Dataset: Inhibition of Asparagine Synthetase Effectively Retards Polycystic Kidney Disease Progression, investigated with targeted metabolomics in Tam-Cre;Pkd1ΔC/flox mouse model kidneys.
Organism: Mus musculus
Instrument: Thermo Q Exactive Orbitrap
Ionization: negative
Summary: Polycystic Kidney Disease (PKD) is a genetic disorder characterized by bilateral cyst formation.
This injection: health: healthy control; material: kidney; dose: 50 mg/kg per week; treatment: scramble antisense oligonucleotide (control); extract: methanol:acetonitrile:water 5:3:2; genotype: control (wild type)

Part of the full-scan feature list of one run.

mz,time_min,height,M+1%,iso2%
828.577,3.76,3.1e5,56,-
892.608,3.76,2.6e5,41,30
838.433,3.76,2.3e5,58,-
844.563,3.76,2.0e5,52,-
123.902,3.76,1.9e5,-,-
742.539,3.76,1.7e5,40,-
792.532,3.76,1.6e5,74,-
820.564,3.76,1.6e5,54,-
367.215,3.76,1.4e5,-,-
792.576,3.76,1.3e5,49,-
418.344,3.76,1.3e5,-,-
210.008,3.76,1.2e5,-,-
383.317,3.76,9.7e4,-,-
306.196,3.76,8.9e4,-,-
90.731,3.76,7.9e4,-,-
795.551,3.76,7.5e4,-,-
461.349,3.76,7.3e4,-,-
175.933,3.76,7.2e4,-,-
547.422,3.76,6.4e4,-,-
826.560,3.76,5.9e5,47,-
852.576,3.76,2.5e5,75,-
449.294,3.76,2.4e5,-,-
761.581,3.76,2.4e5,54,-
173.082,3.76,2.0e5,-,-
617.482,3.76,1.9e5,-,-
790.560,3.76,1.9e5,64,-
411.170,3.76,1.7e5,-,-
747.566,3.76,1.4e5,-,-
878.592,3.76,1.4e5,64,-
862.560,3.76,1.1e5,-,-
776.542,3.76,8.8e4,-,-
580.360,3.76,8.4e4,-,-
819.551,3.76,7.9e4,-,-
688.582,3.76,7.2e4,-,-
241.075,3.76,6.9e4,-,-
450.359,3.77,2.5e5,27,-
654.341,3.77,1.9e5,-,-
436.343,3.77,1.5e5,-,-
640.326,3.77,9.7e4,-,-
576.331,3.77,7.9e4,-,-
582.378,3.77,7.9e4,-,-
402.359,3.77,7.7e4,-,-
416.375,3.77,8.3e4,-,-
500.278,3.77,7.7e4,-,-
736.475,3.77,6.9e4,-,-
137.892,3.78,1.8e5,-,-
347.003,3.78,1.5e5,-,-
155.866,3.78,1.1e5,-,-
160.936,3.78,6.0e5,-,-
153.869,3.78,2.0e5,-,-
187.098,3.78,1.8e5,-,-
119.035,3.78,1.6e5,-,-
136.863,3.78,8.4e4,-,-
234.976,3.78,3.0e5,-,-
236.971,3.78,1.1e5,-,-
235.974,3.78,9.6e4,-,-
66.928,3.78,9.2e4,-,-
217.003,3.78,8.0e4,-,-
161.935,3.78,7.7e4,-,-
552.331,3.78,7.0e4,-,-
157.087,3.79,1.4e5,-,-
156.991,3.79,1.3e5,-,-
144.923,3.79,1.1e5,-,-
612.331,3.79,5.0e5,41,-
171.103,3.79,2.9e5,-,-
162.931,3.79,2.1e5,-,-
343.995,3.79,1.1e5,-,-
243.160,3.79,9.8e4,-,-
122.970,3.80,7.1e5,-,-
118.924,3.80,5.3e5,-,-
280.866,3.80,3.1e5,-,-
418.810,3.80,3.0e5,-,-
242.176,3.80,2.2e5,-,-
568.362,3.80,1.9e5,25,-
201.893,3.80,1.7e5,-,-
176.949,3.80,1.3e5,-,-
554.346,3.80,1.2e5,34,-
185.118,3.80,1.2e5,-,-
318.885,3.80,9.5e4,-,-
526.315,3.80,8.4e4,-,-
552.204,3.80,7.3e4,-,-
525.665,3.80,6.6e4,-,-
278.870,3.80,7.1e5,-,-
96.960,3.80,5.0e5,-,-
80.917,3.80,4.9e5,-,-
356.847,3.80,4.7e5,23,40
277.874,3.80,4.5e5,-,-
416.814,3.80,2.7e5,-,-
281.249,3.80,2.0e5,21,-
238.912,3.80,2.0e5,-,-
240.908,3.80,1.8e5,-,-
484.364,3.80,1.3e5,33,-
180.941,3.80,1.3e5,-,-
279.870,3.80,1.3e5,-,-
96.976,3.80,1.2e5,-,-
436.821,3.80,1.2e5,-,-
514.673,3.80,9.7e4,38,-
156.997,3.80,8.1e4,-,-
258.918,3.80,7.7e4,-,-
236.916,3.80,7.5e4,-,-
